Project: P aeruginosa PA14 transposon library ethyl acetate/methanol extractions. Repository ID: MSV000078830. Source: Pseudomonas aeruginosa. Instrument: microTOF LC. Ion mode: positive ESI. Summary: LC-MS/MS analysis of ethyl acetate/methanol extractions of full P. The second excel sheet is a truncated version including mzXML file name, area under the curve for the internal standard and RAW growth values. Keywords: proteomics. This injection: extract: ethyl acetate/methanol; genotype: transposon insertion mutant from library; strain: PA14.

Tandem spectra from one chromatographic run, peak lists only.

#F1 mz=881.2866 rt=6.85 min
116.0544/11
128.1444/2
129.1467/1
172.1154/43
173.1174/4
286.0345/6
287.0422/1
288.0325/3
471.1042/100
472.1054/26
473.1010/76
474.1061/17
475.0972/5
476.0916/2

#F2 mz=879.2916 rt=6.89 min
116.0518/5
172.1158/40
173.1320/2
268.0184/1
286.0300/8
288.0186/2
288.2025/2
314.2376/2
471.1057/100
472.1065/23
473.0997/47
474.1076/12
475.0938/5
480.5100/2

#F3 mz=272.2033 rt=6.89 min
159.0703/62
168.0847/21
172.0747/97
180.1180/21
183.9930/12
184.0773/64
185.0818/48
186.0862/49
198.0901/21
202.0807/31
270.1884/100

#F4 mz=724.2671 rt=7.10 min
279.1208/5
333.0309/5
359.0472/5
399.0804/8
415.1108/9
416.1088/6
433.1148/9
627.1635/6
667.2051/14
668.1998/10
683.2331/100
684.2377/36
685.2316/41
686.2286/13

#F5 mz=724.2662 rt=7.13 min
333.0275/6
359.0509/7
399.0802/7
415.1071/9
433.1069/6
549.2127/4
627.1667/4
667.2000/24
668.2031/5
669.1995/6
683.2301/100
684.2352/34
685.2319/36
686.2326/15

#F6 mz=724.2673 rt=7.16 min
102.1398/10
288.1801/7
297.1211/7
333.0287/19
359.0413/19
400.0773/7
415.1070/7
627.1776/13
667.2008/18
670.2006/8
683.2318/100
684.2462/28
685.2284/37
686.2233/12

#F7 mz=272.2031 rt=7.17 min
98.0589/21
159.0713/38
170.0734/16
172.0744/21
173.0835/14
175.0619/44
184.0758/100
185.0812/28
186.0596/17
198.0896/17
202.1108/14
250.9365/13
264.2032/13
270.1814/85

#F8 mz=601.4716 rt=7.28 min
95.0839/8
140.1418/11
191.1010/5
260.1628/9
261.1658/22
285.1689/6
288.1907/5
303.2500/5
341.3620/6
460.3393/7
598.3333/6
598.8749/9
599.4750/6
601.4669/100

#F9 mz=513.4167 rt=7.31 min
172.1167/14
258.1371/3
279.1211/4
286.0319/6
300.9359/3
314.2041/4
338.2851/4
342.1767/4
442.3322/4
471.0980/4
473.0891/2
510.3497/4
511.3422/4
513.4150/100

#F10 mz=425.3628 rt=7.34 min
161.0939/4
174.0622/3
204.0919/5
224.0533/8
324.3174/5
366.2621/5
393.2872/5
407.2887/8
408.2930/10
423.1995/4
423.3257/55
425.3592/100

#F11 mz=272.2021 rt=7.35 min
145.0593/8
146.0590/6
159.0719/26
168.0800/6
172.0733/19
184.0738/30
185.0831/29
186.0529/11
188.0654/6
212.1249/6
269.2008/7
270.1891/30
270.3105/9
272.2010/100

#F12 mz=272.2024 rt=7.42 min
158.0581/8
159.0686/37
172.0762/24
175.0522/5
176.0690/13
177.0345/5
184.0711/35
185.0875/15
203.0911/6
226.0896/6
228.0779/7
270.1839/51
272.2004/100

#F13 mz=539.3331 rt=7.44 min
203.1270/4
216.2034/5
282.2702/9
308.1313/4
321.2355/4
369.2185/3
441.2069/9
451.4255/5
469.0784/4
496.3701/4
497.2747/54
498.2747/16
535.5118/3
537.3907/100

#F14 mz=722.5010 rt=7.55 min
383.1346/13
384.1421/9
439.2036/37
495.2664/49
496.2650/9
551.3301/34
552.3361/21
607.3924/49
608.3842/13
609.3940/6
663.4514/17
664.4510/6
685.4388/100
686.4390/9

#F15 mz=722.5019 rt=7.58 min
384.1334/11
439.2040/36
440.2033/9
441.2456/6
495.2620/47
496.2695/14
497.2655/12
551.3346/37
552.3333/13
607.3859/45
608.3928/21
663.4499/14
685.4332/100
686.4275/13

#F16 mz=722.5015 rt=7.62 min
147.1227/5
383.1353/8
439.1946/16
440.1994/8
495.2576/41
496.2589/14
551.3160/18
552.3182/16
607.3899/36
608.3763/10
663.4528/13
664.6689/5
685.4333/100
686.4272/11

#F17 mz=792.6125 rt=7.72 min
130.1606/100
131.1614/14
132.1634/4
214.1476/5
258.1375/5
260.1627/16
261.1674/10
262.1881/4
514.1091/4
553.3762/4
610.4811/4
615.5312/5
664.3958/4

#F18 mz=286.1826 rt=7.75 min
146.0730/6
147.0711/8
175.0613/19
176.0625/6
184.0850/6
186.0579/25
189.0737/9
205.1788/5
214.0895/6
240.2324/9
242.1826/6
256.1668/6
271.1834/6
286.1854/100

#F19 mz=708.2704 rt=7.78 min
317.0486/6
333.0684/8
335.0646/8
433.1143/12
435.1273/6
461.0681/6
651.2157/17
652.2071/9
653.2205/10
667.2435/100
668.2525/30
669.2459/37
670.2391/19
685.2398/6

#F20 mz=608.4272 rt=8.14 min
117.0998/5
148.1156/6
239.0962/8
276.1165/5
306.1341/6
356.0639/5
413.2291/9
537.3759/5
605.4218/32
606.3451/5
608.4241/100

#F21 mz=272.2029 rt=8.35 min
159.0642/6
160.0762/7
172.0750/7
174.0791/9
184.0737/49
185.0831/21
187.0965/8
201.0710/5
244.1584/10
270.1833/42
272.1996/100

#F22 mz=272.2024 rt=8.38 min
159.0724/6
160.0679/9
168.0848/10
172.0747/29
175.0630/12
182.0823/8
184.0741/33
185.0843/32
186.0891/10
187.0962/6
236.1475/6
270.1867/47
272.1994/100

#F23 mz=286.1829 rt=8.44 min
146.0596/6
159.0704/16
172.0757/7
175.0602/47
184.0755/17
186.0536/35
187.0587/9
188.0716/13
189.0785/6
200.0708/12
201.0793/6
202.0828/6
240.2312/12
286.1819/100
